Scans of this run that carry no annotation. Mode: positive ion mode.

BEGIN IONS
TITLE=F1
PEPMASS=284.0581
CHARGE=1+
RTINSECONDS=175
81.0710 2
83.0868 3
90.9489 3
92.0507 2
108.0449 14
130.0177 2
156.0112 52
187.0073 5
225.0247 7
243.0356 6
243.1771 3
245.0735 8
261.0417 100
262.0450 19
263.0833 6
279.0578 6
END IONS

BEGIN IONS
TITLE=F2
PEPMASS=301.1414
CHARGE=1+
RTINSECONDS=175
80.0764 4
84.0818 7
84.9609 6
214.8353 6
257.9240 6
285.2251 6
301.1411 100
END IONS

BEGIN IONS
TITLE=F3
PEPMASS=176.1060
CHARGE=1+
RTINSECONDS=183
82.0531 73
88.0229 6
91.0557 11
93.0462 8
94.0532 13
95.0609 35
108.0698 11
118.0881 8
119.0494 52
120.0573 8
125.0026 15
128.9510 14
134.0731 39
135.0793 80
136.0845 6
146.9633 12
149.0253 10
153.0914 5
153.9580 6
161.0846 13
172.9534 19
176.1057 100
END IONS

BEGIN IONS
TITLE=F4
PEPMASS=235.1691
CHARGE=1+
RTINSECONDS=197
84.9609 4
99.9884 16
117.9991 12
136.0096 6
153.1156 12
179.1066 19
179.1305 3
188.9712 3
201.9237 3
206.9804 9
211.9850 3
213.9259 21
235.1690 100
END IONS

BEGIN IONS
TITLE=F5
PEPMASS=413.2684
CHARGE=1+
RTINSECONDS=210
80.9489 6
84.0816 15
86.0975 17
102.8951 7
129.1033 12
189.0168 5
213.9386 6
225.8963 6
301.1440 18
413.2664 100
END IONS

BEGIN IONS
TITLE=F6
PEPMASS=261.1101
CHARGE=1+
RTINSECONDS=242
78.0619 5
84.9610 10
149.0245 7
232.0838 4
261.1091 100
END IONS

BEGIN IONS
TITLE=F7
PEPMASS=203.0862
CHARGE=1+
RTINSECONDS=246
84.9612 14
102.9710 3
113.9653 5
118.0874 4
131.9754 4
136.0882 2
139.9832 4
149.0234 100
161.0842 11
161.0965 3
162.0778 2
163.0992 4
179.0942 3
190.0786 3
203.0855 63
END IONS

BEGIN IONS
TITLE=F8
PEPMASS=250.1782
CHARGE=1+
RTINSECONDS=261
80.9491 5
84.9609 25
95.0867 6
123.0808 5
203.9403 5
226.9566 6
250.1820 100
END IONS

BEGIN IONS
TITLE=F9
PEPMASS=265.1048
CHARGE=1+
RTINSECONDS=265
97.0541 3
97.1022 3
125.9911 4
149.0241 4
220.9099 4
246.1605 7
246.8762 4
265.1042 100
END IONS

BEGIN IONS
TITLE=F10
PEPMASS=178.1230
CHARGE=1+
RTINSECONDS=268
88.0231 4
91.0559 13
93.0714 2
94.0664 2
95.0621 4
95.0870 2
105.0713 1
119.0510 44
120.0544 5
121.0667 5
133.1026 2
136.0776 2
137.0842 21
155.9770 8
161.0613 1
161.0979 2
161.1344 2
162.0563 2
172.9525 8
174.9876 4
175.0289 1
178.1255 100
END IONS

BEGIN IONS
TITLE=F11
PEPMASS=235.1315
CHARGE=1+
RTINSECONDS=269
84.9610 43
88.0226 10
95.0869 10
99.9874 77
107.0866 11
117.9979 96
136.0100 40
149.0605 10
177.0569 10
179.1092 51
183.9128 10
188.9706 47
189.0450 12
193.1337 10
203.9411 12
206.9788 53
211.9882 11
213.0817 12
213.9225 72
229.9975 15
230.8822 15
235.1319 100
END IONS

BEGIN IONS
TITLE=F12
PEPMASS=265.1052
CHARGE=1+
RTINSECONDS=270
79.8899 2
109.1024 4
135.1189 2
181.1194 3
197.1795 2
220.9080 4
247.1724 3
265.1044 100
END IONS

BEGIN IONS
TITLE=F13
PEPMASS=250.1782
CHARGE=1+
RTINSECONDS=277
76.9864 4
81.0710 7
84.9610 15
95.0873 4
109.1021 6
121.1030 5
226.9577 5
229.0781 4
250.1774 100
END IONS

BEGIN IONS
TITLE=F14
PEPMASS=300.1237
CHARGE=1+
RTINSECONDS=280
212.1070 3
268.0965 100
269.0998 22
286.1070 57
287.1104 13
END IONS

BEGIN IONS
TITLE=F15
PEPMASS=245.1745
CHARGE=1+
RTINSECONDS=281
81.0713 6
83.0867 3
84.9612 7
95.0870 2
97.1024 2
107.0867 4
109.1025 2
124.0871 100
148.0891 5
163.1505 8
173.1335 3
181.1604 3
212.9176 2
222.9020 2
226.1823 3
227.1852 2
240.9094 13
245.1752 3
END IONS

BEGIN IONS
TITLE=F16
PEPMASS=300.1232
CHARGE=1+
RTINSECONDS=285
240.2321 6
268.0569 3
268.0965 100
269.0998 22
286.0774 3
286.1071 57
287.1105 12
END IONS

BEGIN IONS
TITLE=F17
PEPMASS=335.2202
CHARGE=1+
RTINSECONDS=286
80.9492 81
96.8758 52
100.0181 49
109.1024 71
151.0764 59
194.1495 63
271.2090 100
289.2216 87
END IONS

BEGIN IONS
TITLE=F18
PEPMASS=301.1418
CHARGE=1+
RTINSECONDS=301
83.0864 9
84.9609 11
109.1019 8
113.0605 7
172.8369 6
181.8278 8
243.1756 7
256.8840 8
257.2289 7
261.1902 8
283.1744 9
285.1894 12
301.1453 100
END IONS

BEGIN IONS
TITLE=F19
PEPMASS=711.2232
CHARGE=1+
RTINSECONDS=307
316.0852 17
317.0888 3
328.0847 3
334.0959 8
346.0955 4
360.0750 3
370.0594 8
388.0698 3
398.0907 100
399.0939 24
400.0940 3
416.1012 40
417.1047 10
711.2212 3
END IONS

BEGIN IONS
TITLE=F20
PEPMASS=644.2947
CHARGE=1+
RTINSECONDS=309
268.0966 100
269.0998 19
286.1071 51
287.1103 9
305.0800 4
314.0862 5
314.1383 30
315.1414 7
319.0959 8
328.1015 8
333.1116 35
342.1171 22
489.6776 40
END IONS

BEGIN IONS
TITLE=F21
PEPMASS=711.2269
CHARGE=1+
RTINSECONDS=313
81.8666 4
84.0821 4
86.0977 17
92.9244 4
150.9189 4
171.8240 4
281.2846 4
316.0905 19
370.0648 5
398.0912 100
399.1015 25
416.1014 40
417.1116 7
631.3893 4
663.7684 4
711.2303 4
END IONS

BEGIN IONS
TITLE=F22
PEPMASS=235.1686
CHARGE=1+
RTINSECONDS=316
81.0710 6
84.9610 5
95.0866 6
99.9885 35
109.1023 5
117.9992 38
121.1027 4
136.0099 14
149.0602 4
172.1213 3
177.0567 11
179.1095 16
188.9706 13
189.0459 3
190.9873 3
201.9246 4
206.9816 15
213.9256 17
229.9971 4
230.8840 6
231.0934 6
235.1686 100
END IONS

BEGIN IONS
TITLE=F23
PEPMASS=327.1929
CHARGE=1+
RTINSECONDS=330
80.9492 30
82.9464 19
95.0174 19
98.9856 100
214.9297 15
268.2677 26
287.8964 15
END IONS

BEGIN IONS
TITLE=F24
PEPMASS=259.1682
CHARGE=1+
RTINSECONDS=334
80.9490 44
81.0711 36
95.0866 100
105.0713 28
107.0874 47
109.1022 63
113.0610 34
119.0866 32
121.1022 31
133.1027 37
145.1029 37
149.0248 53
161.1343 50
213.1659 29
215.1831 33
217.1264 28
233.1925 43
241.1616 49
243.1767 31
END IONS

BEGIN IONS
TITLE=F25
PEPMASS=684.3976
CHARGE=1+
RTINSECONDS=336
86.0980 2
91.0584 5
239.0959 2
241.0156 2
271.8441 2
299.0656 3
343.4137 2
359.0333 3
401.2209 12
402.2234 3
569.4027 100
570.4052 48
571.4084 5
END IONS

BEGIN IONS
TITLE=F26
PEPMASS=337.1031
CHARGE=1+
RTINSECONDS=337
80.9489 24
95.0867 8
109.1030 8
123.1180 11
129.9559 6
257.2305 43
285.2218 10
301.2176 7
303.2315 100
315.1891 10
319.2299 10
END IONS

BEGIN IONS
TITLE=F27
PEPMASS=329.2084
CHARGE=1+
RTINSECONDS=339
80.9489 4
98.9856 6
124.0882 3
165.1143 5
171.0163 3
207.1266 3
286.1094 3
329.2079 100
END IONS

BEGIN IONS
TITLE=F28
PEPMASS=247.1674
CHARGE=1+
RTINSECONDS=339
124.0871 100
125.0907 7
148.0888 3
165.1154 3
205.1613 4
247.1690 13
END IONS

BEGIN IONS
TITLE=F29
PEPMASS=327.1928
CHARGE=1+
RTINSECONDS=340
80.9490 25
81.0713 11
91.9885 13
95.0174 17
95.0869 19
98.9856 52
118.1260 13
268.1014 100
286.1104 24
END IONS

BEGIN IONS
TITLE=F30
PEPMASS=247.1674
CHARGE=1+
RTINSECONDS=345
80.9489 2
124.0871 100
125.0908 9
148.0885 4
189.1157 2
247.1684 13
END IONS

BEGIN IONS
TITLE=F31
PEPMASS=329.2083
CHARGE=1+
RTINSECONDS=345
80.9493 2
81.0710 2
90.9199 2
95.0866 2
98.9853 2
109.1026 2
132.0496 1
136.0416 2
171.0147 2
173.0985 2
207.1261 3
295.2310 2
329.2081 100
END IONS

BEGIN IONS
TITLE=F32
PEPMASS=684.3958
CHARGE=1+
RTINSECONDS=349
91.0586 3
285.0157 2
355.0763 3
359.0334 6
401.2211 11
447.3535 2
569.3188 4
569.4014 100
570.4050 43
571.4137 11
END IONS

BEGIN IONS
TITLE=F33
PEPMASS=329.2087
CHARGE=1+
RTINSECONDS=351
80.9490 1
81.0713 1
95.0867 1
98.9858 2
124.0885 2
165.1153 1
176.9312 1
227.9504 1
285.1901 1
295.2296 1
329.2082 100
END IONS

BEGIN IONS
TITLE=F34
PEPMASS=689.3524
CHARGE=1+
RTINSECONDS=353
80.9487 4
81.9882 4
89.8648 3
689.3516 100
END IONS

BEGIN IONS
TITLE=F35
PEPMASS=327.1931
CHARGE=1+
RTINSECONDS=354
80.9489 94
81.0711 29
83.0867 52
83.0983 23
95.0171 62
98.9853 100
111.0817 34
158.0282 30
172.1780 31
257.1546 29
308.2351 31
END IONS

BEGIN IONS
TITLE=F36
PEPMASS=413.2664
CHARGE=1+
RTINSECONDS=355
80.9490 10
119.0858 100
299.2618 6
301.1443 11
413.2650 84
END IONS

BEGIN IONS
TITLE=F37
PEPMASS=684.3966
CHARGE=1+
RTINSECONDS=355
91.0585 3
359.0320 4
401.2214 10
441.2567 2
569.3179 4
569.4017 100
570.4059 58
571.4059 13
END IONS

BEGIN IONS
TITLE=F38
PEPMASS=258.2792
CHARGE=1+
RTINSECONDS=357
95.0868 6
97.1021 3
102.9779 3
109.1022 5
140.0696 3
147.0670 3
167.0571 6
172.9537 3
197.7727 3
207.9972 3
231.1774 3
241.1978 4
242.2457 3
258.2791 100
END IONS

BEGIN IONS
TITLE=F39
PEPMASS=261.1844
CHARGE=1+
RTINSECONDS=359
81.0711 24
84.9611 80
95.0867 43
109.1027 96
116.0543 41
119.0869 76
121.1026 27
125.9131 19
133.1033 27
135.1179 23
147.1182 25
149.0253 40
203.1813 29
227.1809 24
239.0968 22
243.1780 34
243.2132 36
245.1577 100
245.1915 27
256.8863 24
END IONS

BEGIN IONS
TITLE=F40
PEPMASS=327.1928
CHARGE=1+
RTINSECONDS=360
80.9489 50
81.0709 46
91.9233 26
95.0170 61
95.0868 28
98.9853 100
104.0540 25
109.1020 42
111.1187 23
269.1917 34
END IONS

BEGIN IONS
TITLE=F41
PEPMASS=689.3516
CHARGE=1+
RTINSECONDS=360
94.6223 3
334.3255 3
689.3509 100
END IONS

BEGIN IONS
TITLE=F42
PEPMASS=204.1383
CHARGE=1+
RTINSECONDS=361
84.9612 4
102.9713 1
113.9641 14
121.1023 1
131.9743 8
149.0233 49
150.0272 2
154.9918 1
188.1091 1
189.1174 4
204.1382 100
END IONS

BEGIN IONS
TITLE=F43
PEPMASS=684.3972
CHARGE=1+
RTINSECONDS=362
91.0588 7
359.0333 3
360.0290 2
401.2227 10
569.3177 4
569.4016 100
570.4055 50
571.4037 11
END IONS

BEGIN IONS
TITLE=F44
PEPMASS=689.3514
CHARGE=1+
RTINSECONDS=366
119.9451 2
266.2542 3
283.3298 3
591.3922 3
689.3512 100
END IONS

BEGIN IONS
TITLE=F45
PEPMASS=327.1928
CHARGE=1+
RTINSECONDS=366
80.9491 3
95.0171 4
95.0867 3
98.9850 4
109.1025 4
116.0311 2
140.9985 3
144.8665 2
148.0893 3
152.0641 3
153.0707 3
233.0383 6
251.0506 4
272.9838 2
311.1675 4
327.1975 100
END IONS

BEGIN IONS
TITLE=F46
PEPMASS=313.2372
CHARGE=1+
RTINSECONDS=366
91.0553 3
95.0865 2
149.0616 6
268.0693 5
268.0965 100
268.3016 3
269.1000 16
269.1942 2
286.1071 55
287.1110 9
297.1835 8
313.2359 74
END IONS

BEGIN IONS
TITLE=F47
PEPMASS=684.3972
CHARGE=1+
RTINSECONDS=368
359.0342 2
401.2147 12
569.3175 3
569.4014 100
570.4051 50
571.4049 11
END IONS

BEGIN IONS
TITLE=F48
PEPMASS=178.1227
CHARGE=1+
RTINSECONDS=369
88.0229 4
91.0557 11
95.0869 3
102.9497 3
109.1025 1
116.9733 1
119.0494 45
120.0527 5
121.0664 4
132.9599 1
137.0838 1
155.9748 8
161.1340 1
172.9546 4
173.0855 3
175.0299 1
178.1252 100
END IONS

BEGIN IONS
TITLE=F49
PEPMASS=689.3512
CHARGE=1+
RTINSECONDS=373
80.0481 2
112.0447 2
180.1962 2
284.1254 2
295.8665 2
305.8519 2
512.0300 3
689.3514 100
END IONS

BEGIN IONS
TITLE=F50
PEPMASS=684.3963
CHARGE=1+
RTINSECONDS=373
91.0585 2
359.0294 3
401.2128 8
402.2227 2
569.4019 100
570.4048 39
571.4034 11
END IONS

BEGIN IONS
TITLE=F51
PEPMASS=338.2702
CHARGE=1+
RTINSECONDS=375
107.0868 2
109.1027 6
119.0869 2
121.1024 2
133.1023 2
135.1176 3
159.1187 3
173.1349 2
189.1663 7
199.1505 4
217.1599 3
257.2292 4
263.2015 9
275.2366 17
276.2430 4
285.2262 23
286.2295 6
303.1991 5
303.2316 100
304.2349 25
321.2418 35
322.2499 7
END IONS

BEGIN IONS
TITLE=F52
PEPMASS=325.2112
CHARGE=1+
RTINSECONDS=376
80.9488 2
81.0711 2
83.0868 2
93.0718 2
95.0171 2
95.0869 7
98.9856 2
107.0869 2
115.9756 2
119.0865 2
121.1024 2
151.0881 3
285.1855 4
291.9145 2
307.2288 2
325.2129 100
END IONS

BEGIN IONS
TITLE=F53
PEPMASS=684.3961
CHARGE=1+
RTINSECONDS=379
91.0586 2
359.0329 2
401.2156 12
569.3192 4
569.4020 100
570.4054 50
571.4052 11
END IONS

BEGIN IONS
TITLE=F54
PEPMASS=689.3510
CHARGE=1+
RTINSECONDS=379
98.0437 2
171.8517 2
237.9274 2
245.7326 2
267.2549 2
326.2855 2
513.8044 2
546.6115 3
689.3502 100
END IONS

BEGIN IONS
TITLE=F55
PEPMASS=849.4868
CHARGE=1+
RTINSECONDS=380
81.0710 5
83.0871 4
85.1025 5
95.0866 12
97.1022 4
109.1024 4
114.0246 3
123.1189 4
285.2490 5
299.2575 100
300.2666 22
362.7618 4
523.4781 12
524.4844 7
581.0994 4
END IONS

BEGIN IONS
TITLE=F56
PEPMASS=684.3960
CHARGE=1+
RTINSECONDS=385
359.0305 3
365.1429 4
401.2136 9
402.2250 5
569.3181 3
569.4018 100
570.4056 51
571.4055 12
END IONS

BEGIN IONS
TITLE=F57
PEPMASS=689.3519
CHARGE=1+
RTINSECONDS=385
89.0604 2
197.9044 2
373.0250 2
651.8407 2
689.3506 100
END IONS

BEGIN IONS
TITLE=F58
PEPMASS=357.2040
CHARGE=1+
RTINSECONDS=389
90.9778 5
95.0870 4
191.8759 2
201.1666 5
220.9370 3
289.2210 23
311.1954 5
357.2041 100
END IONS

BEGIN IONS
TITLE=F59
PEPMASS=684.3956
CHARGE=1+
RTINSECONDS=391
91.0584 3
401.2137 11
402.2213 2
569.3162 3
569.4019 100
570.4053 48
571.4044 10
END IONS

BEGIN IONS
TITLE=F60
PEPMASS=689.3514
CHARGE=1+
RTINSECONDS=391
124.8448 2
146.0149 2
424.7677 2
689.3511 100
END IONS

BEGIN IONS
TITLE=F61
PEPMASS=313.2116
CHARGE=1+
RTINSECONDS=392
91.0547 100
92.0580 8
149.0233 46
150.0264 5
268.0965 13
269.0995 2
286.1071 9
297.1844 2
313.2127 24
END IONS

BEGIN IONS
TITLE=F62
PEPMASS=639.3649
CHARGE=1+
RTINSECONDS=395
327.1944 6
327.2289 100
328.2324 25
335.1251 26
336.1326 7
END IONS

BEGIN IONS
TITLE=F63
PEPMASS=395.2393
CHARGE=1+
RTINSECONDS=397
85.9378 2
91.0554 4
119.1528 2
191.8209 2
253.0781 4
283.9546 2
297.0683 4
303.2340 10
304.2358 2
327.2343 4
349.2346 39
350.2444 10
379.3174 3
395.2399 100
END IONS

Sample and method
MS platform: Q Exactive
Preparation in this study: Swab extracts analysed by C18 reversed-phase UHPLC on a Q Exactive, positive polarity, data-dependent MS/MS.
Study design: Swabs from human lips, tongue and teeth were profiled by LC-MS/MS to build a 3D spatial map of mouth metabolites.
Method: C18 RP-UHPLC, Q Exactive, positive mode
Run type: standard
Project: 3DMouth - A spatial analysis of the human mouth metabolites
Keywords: Human, Swab, Mouth, Teeth
